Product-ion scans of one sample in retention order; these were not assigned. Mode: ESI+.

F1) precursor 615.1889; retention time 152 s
337.1038 999
338.1049 330
301.0706 116
337.2640 52
124.0871 43
433.0147 36
487.1375 35
298.0178 33
471.0071 33
354.9340 30
432.8611 28
188.9862 27
576.7997 27
414.8926 27

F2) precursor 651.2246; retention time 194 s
337.1057 999
338.1075 132
622.0231 116
337.1624 102
391.0791 79
500.0326 74
411.9598 72
400.9719 65
563.0569 61
215.0223 60
488.9149 60
296.9561 59
471.9704 57
463.5144 56

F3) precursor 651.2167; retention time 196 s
337.1049 999
338.1075 234
622.0217 104
602.0268 93
539.1386 77
237.1243 67
489.9387 61
339.1019 61
318.9779 54
511.2461 54
283.0641 54
346.9754 53
225.0112 50
296.0619 49

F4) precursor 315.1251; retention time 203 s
149.0591 999
105.0323 426
131.0019 104
223.0708 89
275.1247 73
106.0368 70
267.0509 69
273.1662 68
184.9403 65
150.0624 65
240.9162 63
164.0313 62
215.0310 62
223.0537 61

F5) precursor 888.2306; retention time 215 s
286.1763 999
189.1220 322
183.1480 319
211.1420 266
120.0875 191
385.2462 138
622.0193 125
129.0988 108
287.1775 101
259.0872 101
774.3713 100
240.1354 97
881.4602 91
202.0857 85

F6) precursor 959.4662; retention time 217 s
286.1763 999
211.1443 258
287.1790 168
183.1487 153
189.1253 58
858.3988 51
184.1484 42
198.1326 42
143.1158 38
858.9119 35
337.1025 34
385.2461 34
626.0461 33
284.1613 31

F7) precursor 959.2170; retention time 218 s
286.1754 999
211.1436 308
183.1512 288
287.1819 127
189.1241 117
858.9172 55
763.1097 55
288.1809 51
241.0816 37
622.0356 35
385.2469 34
887.9658 33
830.3835 33
912.9603 32

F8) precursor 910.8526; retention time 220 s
286.1753 999
211.1407 291
287.1775 182
183.1467 132
233.1622 132
219.1099 108
189.1249 99
622.0250 93
120.0797 86
212.1468 72
86.0940 70
399.0777 68
858.9395 66
330.1212 65

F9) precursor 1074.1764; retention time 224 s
286.1744 999
183.1474 303
287.1740 190
211.1433 143
978.7691 143
385.2470 108
386.2434 107
212.1463 104
846.0258 96
819.6587 91
896.3949 88
939.7742 83
902.0591 80
353.1068 76

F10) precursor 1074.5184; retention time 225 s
286.1775 999
211.1402 256
287.1799 206
940.1013 107
183.1471 107
775.0031 87
979.1412 70
622.0308 58
896.3910 58
902.4387 53
167.0425 52
187.1518 50
385.2320 50
902.0658 48

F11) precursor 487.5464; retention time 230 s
385.0493 999
367.0377 455
311.0797 384
349.0283 326
156.0768 254
386.0482 218
370.0217 189
156.0115 158
105.0353 109
312.0815 105
280.9627 102
403.0623 102
387.0484 101
127.0478 77

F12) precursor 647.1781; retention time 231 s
333.0625 999
337.1034 605
334.0665 412
335.0605 265
338.1077 133
336.0606 62

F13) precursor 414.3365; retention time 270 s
414.3344 999
339.2251 82
155.0160 49
149.0126 47
137.0139 46
313.2083 44
210.8979 44
131.0014 40
133.0752 40
198.9427 39
291.0294 37
163.9995 37
332.2189 36
280.9206 36

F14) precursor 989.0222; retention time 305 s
226.1179 999
211.1425 397
183.1483 312
323.1711 285
354.1754 261
946.5374 245
873.5507 216
436.2462 216
169.1324 199
640.3746 190
697.3606 173
198.1245 166
511.2868 159
626.3690 143

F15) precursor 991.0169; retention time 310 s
226.1178 999
211.1434 357
354.1818 309
323.1752 290
453.2534 280
641.3792 266
598.3033 220
624.3724 201
753.4557 196
420.2287 194
110.0689 191
305.1672 184
511.2908 184
640.8759 184

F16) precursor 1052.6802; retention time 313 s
226.1184 999
203.1221 591
211.1431 543
323.1731 490
436.2529 437
624.3643 409
354.1733 328
598.3032 323
183.1489 310
453.2448 308
231.1154 283
226.1559 257
836.5242 255
197.1266 252

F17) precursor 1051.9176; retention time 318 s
226.1190 999
183.1485 647
203.1205 480
323.1724 425
115.0847 391
211.1432 329
354.1780 303
511.2844 303
198.1212 301
169.1320 297
470.2409 266
436.2511 251
550.3381 208
309.1542 190

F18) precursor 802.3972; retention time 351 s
337.2726 999
220.0369 235
338.2781 185
556.3116 80
268.0583 78
586.3042 55
250.0458 48
466.1420 48
604.3071 37
622.0318 32
605.3268 32
430.1097 30
152.0690 29
188.0909 28

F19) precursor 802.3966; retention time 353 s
337.2742 999
220.0356 334
338.2768 224
556.3057 109
250.0463 100
268.0565 52
188.0913 49
339.2762 48
538.2957 43
586.3099 41
152.0758 40
448.1240 39
467.1379 37
269.0597 37

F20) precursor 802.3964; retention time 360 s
337.2739 999
556.3021 863
538.2919 313
557.3040 306
586.3081 207
338.2745 157
152.0705 152
220.0380 113
604.3209 108
140.0696 103
188.0898 98
478.2878 96
539.2979 91
802.4039 78

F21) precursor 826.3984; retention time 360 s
361.2749 999
580.3093 740
581.3025 272
362.2765 272
152.0704 232
610.3102 225
220.0371 216
824.3719 207
562.2880 199
457.2307 135
502.3022 133
203.1795 118
826.3997 114
592.2943 111

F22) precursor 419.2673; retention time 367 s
265.1323 999
247.1213 613
211.0996 153
229.1099 151
283.1425 124
266.1350 99
248.1237 63
401.2565 42
419.2660 26

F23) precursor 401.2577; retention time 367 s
265.1313 999
247.1222 571
229.1102 187
211.0992 145
283.1427 139
266.1351 114
249.1536 109
248.1227 77
267.1373 64
229.0723 47
247.0830 44
230.1108 32
385.2788 31
213.1300 23

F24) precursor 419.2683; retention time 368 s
265.1314 999
247.1225 555
229.1102 150
283.1444 131
211.1008 130
266.1339 103
248.1273 47
288.1458 25
417.2403 23

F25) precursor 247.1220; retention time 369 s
247.1218 999
211.0997 441
229.1122 193
167.0197 187
165.0112 147
110.9786 130
106.9665 122
161.0085 122
107.0642 118
190.9782 117
219.0519 117
195.0887 115
203.9225 108
153.0182 100

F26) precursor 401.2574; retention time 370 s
265.1322 999
247.1218 478
229.1089 212
211.0995 186
249.1546 169
197.0104 71
283.1404 67
266.1351 60
371.9730 59
399.3087 58
107.0521 57
373.9642 54
198.9929 52
301.1855 51

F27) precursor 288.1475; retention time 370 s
265.1321 999
247.1215 771
211.1013 172
229.1152 143
248.1281 137
283.1424 134
266.1325 95
267.1435 84
279.0820 64
248.0654 59
246.1295 57
148.9608 56
230.1131 56
210.0924 55

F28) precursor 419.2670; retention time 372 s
265.1334 999
247.1208 573
229.1111 243
283.1474 183
211.1021 106
266.1367 105
324.9509 77
248.1247 70
149.0071 62
239.9931 60
345.1936 59
270.0053 55
159.0269 52
145.0199 50

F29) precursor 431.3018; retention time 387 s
223.0486 999
275.1527 791
349.1893 700
331.1790 664
167.0225 496
203.1104 424
294.1967 394
149.0118 387
293.1645 329
131.0008 296
257.1413 268
112.0260 212
239.1320 179
276.1556 170

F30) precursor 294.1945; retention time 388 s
275.1530 999
167.0211 448
131.0011 431
257.1434 386
149.0097 309
239.1335 300
223.0491 190
276.1613 136
109.1002 118
112.0294 85
258.1458 85
150.0172 81
277.1545 65
112.9912 59

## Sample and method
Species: Homo sapiens
Instrument: maXis
Method: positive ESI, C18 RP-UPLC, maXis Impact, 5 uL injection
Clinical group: healthy
Material: breast milk
Extract: methanol-water (4:1)
